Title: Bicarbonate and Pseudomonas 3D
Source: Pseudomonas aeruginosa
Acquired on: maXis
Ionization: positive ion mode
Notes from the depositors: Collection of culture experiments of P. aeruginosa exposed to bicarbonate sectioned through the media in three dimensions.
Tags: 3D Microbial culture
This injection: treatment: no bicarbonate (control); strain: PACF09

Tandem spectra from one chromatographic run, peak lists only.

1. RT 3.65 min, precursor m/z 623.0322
125.9939 40
129.1008 75
224.1045 36
226.1565 34
368.1494 38
455.9864 36
476.0082 35
477.9973 83
510.9565 35
515.9877 38
540.0162 84
558.0179 40
596.3195 39
623.0260 100

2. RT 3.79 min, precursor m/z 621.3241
178.0556 30
200.1825 35
245.1662 29
288.9327 31
356.1473 34
374.2540 30
405.2292 34
406.2222 37
414.6749 31
472.5273 30
475.9921 37
477.9873 43
539.9998 100
558.0493 30

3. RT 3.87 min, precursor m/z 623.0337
138.0921 47
187.9802 40
242.1379 40
261.1741 46
293.2159 39
299.1098 39
307.9613 45
363.0111 44
369.1456 42
458.3505 45
476.0012 49
477.9915 54
539.9998 100
570.0021 40

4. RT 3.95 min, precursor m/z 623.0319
182.9693 26
291.1498 28
313.9266 30
336.1894 26
349.9696 32
351.9842 30
394.0039 25
413.9616 42
450.0050 27
477.9908 63
540.0076 49
541.0136 30
558.0103 39
623.0320 100

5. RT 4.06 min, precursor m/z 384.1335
98.0938 10
98.9580 10
173.0700 11
174.9710 11
183.1523 10
210.0748 9
211.0859 32
223.0858 100
224.0859 11
231.0583 10
302.1530 10
366.1196 10
369.1189 9
384.1357 9

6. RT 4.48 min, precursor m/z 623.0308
245.9355 48
325.0794 47
353.9413 49
381.0447 47
393.9664 61
394.9279 45
397.0204 45
402.9596 50
437.5066 50
456.9472 45
521.0164 46
540.0013 100
558.0094 83
623.0373 47

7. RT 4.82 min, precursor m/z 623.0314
145.0640 35
291.9272 39
356.0273 32
393.9646 54
415.9592 36
475.9973 42
477.9807 100
478.9843 33
483.0897 32
520.4584 38
539.9987 95
583.1992 33
588.2119 34
604.2723 33

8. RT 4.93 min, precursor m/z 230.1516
92.0629 10
120.0428 11
130.0633 34
131.0733 10
158.0648 10
159.0679 100
160.0690 35
160.0873 11
168.0772 16
172.0768 50
184.0747 27
185.0323 10
185.0811 32
230.1537 37

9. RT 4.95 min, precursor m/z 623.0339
110.0366 60
125.9963 53
201.1203 47
294.9716 49
311.9474 50
327.1760 55
331.9464 64
395.9797 54
396.8702 50
455.9868 51
485.7458 50
540.0002 100
558.0545 51
623.0331 74

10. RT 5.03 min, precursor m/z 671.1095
246.0026 14
269.0712 4
347.0492 100
348.0508 21
349.0470 8

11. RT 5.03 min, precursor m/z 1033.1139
239.0854 9
325.0770 19
326.0621 9
327.0679 10
401.9946 10
511.5859 10
708.7665 11
709.0499 100
710.0595 43
711.0520 36
712.0600 24
835.8838 11
840.8161 10
944.0606 11

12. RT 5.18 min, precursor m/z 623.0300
133.0813 24
137.0988 24
237.8914 21
269.9326 28
287.1313 24
320.1382 20
396.9611 21
437.8976 24
476.9928 22
477.9923 54
533.8762 21
538.8479 27
540.0000 30
623.0298 100

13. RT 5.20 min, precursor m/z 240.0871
130.0693 15
153.0156 18
153.0574 15
158.0603 18
159.0659 18
168.0799 28
172.0777 41
184.0743 100
185.0842 43
186.0957 23
193.0776 18
194.0542 15
194.0823 24
225.0698 18

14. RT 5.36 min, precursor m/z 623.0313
157.0746 48
167.9413 48
259.0198 45
295.1079 42
331.2186 42
331.9570 47
375.2390 41
399.2096 43
477.9821 100
489.1861 43
526.9223 55
540.0005 55
558.0046 68
623.0298 73

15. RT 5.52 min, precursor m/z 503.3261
124.0925 15
158.0626 12
195.0854 14
228.2867 14
244.1214 14
244.1683 97
245.1699 32
259.8905 14
260.1635 100
261.1634 26
327.1467 13
381.2540 13
459.1207 13
478.8565 14

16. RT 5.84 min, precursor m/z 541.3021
96.9220 7
109.0234 8
188.0729 8
260.1628 19
279.1557 9
280.1621 11
281.1039 10
282.1457 100
283.1475 14
284.1611 26
285.1613 7
286.1795 9
309.0122 7
523.9835 7

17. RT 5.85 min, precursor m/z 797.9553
257.1678 7
258.1834 12
260.1640 60
260.7503 8
261.1675 23
268.1785 9
280.1664 15
282.1444 100
283.1471 15
429.2431 7
575.2789 12
576.2772 11
657.7731 8
739.9164 7

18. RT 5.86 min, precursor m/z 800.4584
184.0747 9
184.1059 11
213.9096 10
258.1873 13
260.1640 76
261.1693 17
268.1707 16
270.9591 9
282.1457 100
283.1520 21
500.4479 9
575.2832 33
576.2888 10
629.5043 10

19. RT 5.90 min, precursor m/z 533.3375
158.9612 6
164.9281 6
181.0493 6
260.1636 17
261.1664 12
274.1788 100
274.2453 7
275.1827 12
276.1586 12
301.1518 6
303.1593 6
307.0097 7
308.9527 6
322.9683 6

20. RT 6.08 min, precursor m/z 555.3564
162.1549 11
199.0999 10
205.9124 10
210.0922 10
269.0973 11
270.1838 100
271.1892 27
286.1815 86
287.1830 31
288.1876 12
293.8835 10
295.2071 10
366.8692 11
458.8656 12

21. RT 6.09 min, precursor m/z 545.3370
67.8922 9
115.9651 9
123.9740 9
160.0759 9
187.0874 11
221.9436 11
226.1221 16
233.1843 11
283.0101 9
286.1801 100
287.1864 43
288.1883 22
341.0288 10
343.9349 9

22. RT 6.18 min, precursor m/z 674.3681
120.0902 6
258.1483 13
260.1631 100
261.1673 33
273.0110 5
361.7056 5
407.7137 4
437.1909 19
443.0243 4
569.3234 5

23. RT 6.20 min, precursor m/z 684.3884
270.1851 100
271.1888 19
272.1996 31
273.2015 9

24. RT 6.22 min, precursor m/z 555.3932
270.1856 8
271.1859 6
272.2011 46
273.2027 14
284.2005 100
285.2023 22
286.1791 7
286.2126 6
294.1789 4

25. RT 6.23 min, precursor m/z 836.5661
292.1675 11
293.1690 4
294.1828 100
295.1838 28
312.1920 7
565.3741 11

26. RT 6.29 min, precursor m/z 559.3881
168.8648 4
235.1584 5
270.1851 20
270.2311 5
270.3018 5
271.1892 10
271.8858 5
271.9218 4
272.2002 87
273.2044 19
274.2029 8
288.1956 100
289.1982 27
296.9103 5

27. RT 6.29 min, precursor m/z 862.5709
237.1500 8
240.0392 6
287.2222 8
287.8593 6
288.1956 100
289.2002 31
290.2040 13
291.1026 5
311.1928 6
461.9834 6
554.7813 7
767.4787 6
771.2499 6
772.1555 6

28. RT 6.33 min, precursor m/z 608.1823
349.0243 71
351.0208 19
367.0359 81
369.0336 20
421.1724 31
463.1602 13
489.1451 12
491.1599 30
503.1772 20
504.1895 17
505.1103 12
507.1357 28
562.1777 14
608.1797 100

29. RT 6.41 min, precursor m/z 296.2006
120.0410 17
159.0661 60
172.0836 22
173.0761 13
183.0663 22
184.0741 100
185.0793 40
186.0908 14
196.0724 15
198.0880 17
204.9636 12
211.0924 13
222.0886 15
296.1992 29

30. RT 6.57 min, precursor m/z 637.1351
175.0654 15
188.0698 11
260.1634 50
261.1687 10
276.9317 17
294.9422 36
307.0175 10
333.9875 25
459.1025 17
534.0844 11
536.0886 100
537.0901 35
538.0874 19
637.1351 16

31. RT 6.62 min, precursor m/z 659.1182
124.0781 5
168.0090 6
197.0450 22
198.0512 4
210.0497 5
281.1380 100
281.8477 4
282.1407 32
283.1452 5
400.9567 5
513.0959 6
514.1016 10
515.1036 5
659.1185 20

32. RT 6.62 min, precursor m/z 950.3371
314.2070 20
356.0838 14
534.0854 17
536.0901 46
536.1476 24
538.0814 17
546.1630 14
635.1636 21
637.1344 100
638.1340 45
639.1169 24
640.1317 15
659.1135 40
691.1752 54

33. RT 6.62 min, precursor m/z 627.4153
111.1319 14
274.8932 15
279.1976 17
312.1930 21
314.2124 100
315.2123 17
318.6996 15
341.2199 15
343.1282 13
349.0290 23
379.0618 13
399.2894 13
431.7096 14
624.1687 22

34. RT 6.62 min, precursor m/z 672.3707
98.9858 20
144.0651 22
162.0749 44
173.0178 45
197.0396 19
209.1339 21
261.1736 20
297.1096 39
335.0755 19
339.2917 100
340.2917 33
462.5606 20
477.2665 20
538.4238 24

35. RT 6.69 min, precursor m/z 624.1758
164.9281 15
306.0422 19
317.0939 15
323.0576 15
325.1259 14
367.0347 43
370.3648 14
372.9630 14
485.5438 14
521.1025 14
522.6783 16
540.0090 24
558.0093 16
622.0286 100

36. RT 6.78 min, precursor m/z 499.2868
124.9993 27
168.1113 16
183.0958 28
184.0720 100
185.0741 34
287.1951 22
288.1940 26
289.1950 26
313.2660 32
339.2917 25
353.2249 30
354.2169 19
437.2052 24
499.2830 38

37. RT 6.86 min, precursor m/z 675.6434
208.0429 15
212.0993 15
259.9838 14
281.1406 13
287.1482 13
327.3615 18
347.2152 21
349.3175 100
350.3254 28
351.3232 14
419.2006 15
432.1928 14
570.3203 14
578.5478 13

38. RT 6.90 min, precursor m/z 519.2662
86.0937 11
124.9949 22
184.0733 100
195.0030 17
210.1181 19
251.1532 12
261.1677 13
326.2754 18
339.2861 11
348.2195 12
351.2130 11
434.1247 13
436.1896 12
498.9860 13

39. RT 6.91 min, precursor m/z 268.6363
95.0837 63
97.1013 66
159.0676 86
160.0734 100
165.0737 62
170.9131 74
185.0830 85
195.9454 83
199.1012 57
213.9526 95
221.9591 58
226.1287 64
231.9717 58
244.9422 63

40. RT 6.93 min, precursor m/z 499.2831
184.0721 15
194.9829 13
195.0134 12
227.1021 13
287.1692 16
293.2113 12
298.2750 13
310.1453 13
325.2679 27
436.4553 13
441.2341 18
459.2459 100
460.2574 27
496.3452 13

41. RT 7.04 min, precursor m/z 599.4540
89.0664 11
194.0706 12
216.0164 10
263.1984 12
288.1981 18
293.2100 11
298.2134 26
300.2304 100
301.2320 31
302.2358 14
316.2262 83
331.1806 10
348.1350 10
585.3611 11

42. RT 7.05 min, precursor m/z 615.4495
171.1402 7
298.2194 13
298.8999 10
300.2318 100
300.7551 7
301.2355 16
306.1081 7
316.2263 82
317.2269 22
318.2274 9
327.3373 7
338.2664 8
375.3312 7
472.6826 7

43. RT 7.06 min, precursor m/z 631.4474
153.1212 7
157.0447 8
316.2266 100
317.2313 16
318.2304 8
321.2379 8
327.1576 7
331.2112 7
359.2072 9
360.1987 8
363.2079 8
371.1570 12
529.0825 7
586.1934 8

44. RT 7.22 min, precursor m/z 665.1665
175.0591 17
276.9318 16
288.1947 66
289.1978 21
294.9426 55
333.9914 12
443.1263 11
487.1367 13
520.1520 21
562.1309 23
564.1191 100
565.1172 57
566.1180 33
665.1652 23

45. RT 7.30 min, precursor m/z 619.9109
127.1452 77
164.9282 77
221.1448 92
227.1921 82
238.2656 100
254.1358 75
323.1864 82
333.1752 92
333.2368 100
342.2535 82
357.1648 77
371.2607 84
425.2906 86
540.0161 83

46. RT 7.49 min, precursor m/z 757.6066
124.0094 8
171.1351 9
176.1088 10
184.0738 100
185.0808 11
186.0727 8
344.3109 9
388.2725 8
390.2995 19
432.2175 7
471.0594 8
482.5115 8
527.3078 14
579.2650 9

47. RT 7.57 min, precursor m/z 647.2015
260.1641 76
261.1670 16
388.0417 12
403.0538 20
404.0537 21
405.0515 36
406.0553 77
408.0586 15
556.1053 25
557.1078 24
558.1026 45
644.2075 33
645.2008 75
647.1986 100

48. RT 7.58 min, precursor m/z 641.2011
260.1633 85
261.1685 23
382.0402 17
400.0571 31
402.0523 18
403.0533 52
404.0582 21
552.1023 27
553.1136 15
554.0997 23
555.1057 33
556.1107 23
557.1140 16
641.2031 100

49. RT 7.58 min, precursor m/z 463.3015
142.0608 12
165.0609 12
195.1106 16
199.0900 12
215.0886 12
215.1119 17
283.1003 16
359.2037 12
360.1876 11
388.1707 13
389.3426 12
397.1036 12
419.8438 13
463.3018 100

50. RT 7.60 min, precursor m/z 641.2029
89.0590 17
260.1623 100
314.2053 20
364.0294 15
400.0520 39
402.0458 16
402.0732 16
403.0537 48
404.0560 33
552.1046 20
556.1048 19
556.1233 25
608.1617 20
641.1993 60

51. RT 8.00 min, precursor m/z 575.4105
109.0692 14
155.1105 14
239.0858 13
246.0575 13
249.1854 13
279.1912 21
284.1083 14
291.2305 16
335.2505 18
338.2635 14
342.6684 14
389.0725 15
453.2671 16
575.4084 100

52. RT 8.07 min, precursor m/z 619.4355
108.0418 10
133.0813 11
247.2049 13
265.1631 9
275.0942 13
291.2270 33
321.2380 13
335.2695 12
335.3229 10
351.9697 11
361.2977 10
375.1584 11
539.9999 14
619.4389 100

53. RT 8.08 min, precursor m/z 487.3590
95.0854 11
127.0986 16
217.0492 16
224.1404 11
237.1409 11
272.0826 12
272.7289 11
312.1721 15
374.0542 11
377.3137 14
400.3068 11
433.3341 12
485.2989 13
487.3577 100

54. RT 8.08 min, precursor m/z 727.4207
181.1618 9
184.0711 20
315.1037 34
347.2545 12
409.9527 10
419.8642 11
435.3071 32
436.3054 12
437.3155 12
457.3000 9
531.2720 13
581.3677 20
666.4817 10
727.4207 100

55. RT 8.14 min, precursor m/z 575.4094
91.0566 22
120.0766 20
178.1245 21
205.1088 22
247.2027 37
248.2070 27
265.1759 22
266.2257 23
285.1542 22
289.1963 24
291.2305 35
292.2296 32
365.2110 20
575.4075 100

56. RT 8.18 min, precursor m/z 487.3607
99.0767 10
117.9838 8
119.0897 8
166.9972 7
202.0486 10
263.2067 8
276.1633 10
278.1488 7
290.1131 7
314.1664 8
314.9773 8
373.4353 8
381.1185 9
487.3587 100

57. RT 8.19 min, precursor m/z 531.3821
134.0898 15
184.0762 19
221.1062 13
256.0023 13
259.0582 15
279.1874 14
291.2296 20
292.2348 22
335.2063 13
389.8094 19
489.3136 13
505.4763 16
529.4228 14
531.3842 100

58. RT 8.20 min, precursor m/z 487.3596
97.0962 8
110.0949 8
120.0896 7
151.1086 8
221.1299 6
280.1880 7
291.2416 6
301.1415 6
321.3022 6
333.1714 6
341.1866 6
365.1541 6
366.1271 7
487.3620 100

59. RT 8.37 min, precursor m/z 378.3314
159.0691 71
160.0736 43
163.1031 44
172.0747 100
173.0803 84
186.0867 43
195.0932 47
198.0897 42
198.1350 42
217.8584 47
254.1202 53
263.1554 44
298.2205 45
324.2453 42

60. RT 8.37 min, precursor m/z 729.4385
184.0731 61
184.1816 7
315.1053 27
374.2930 6
378.3322 12
436.0864 6
437.3204 16
437.3824 7
438.3297 7
471.1636 6
531.2759 8
583.3846 14
668.4786 8
729.4388 100
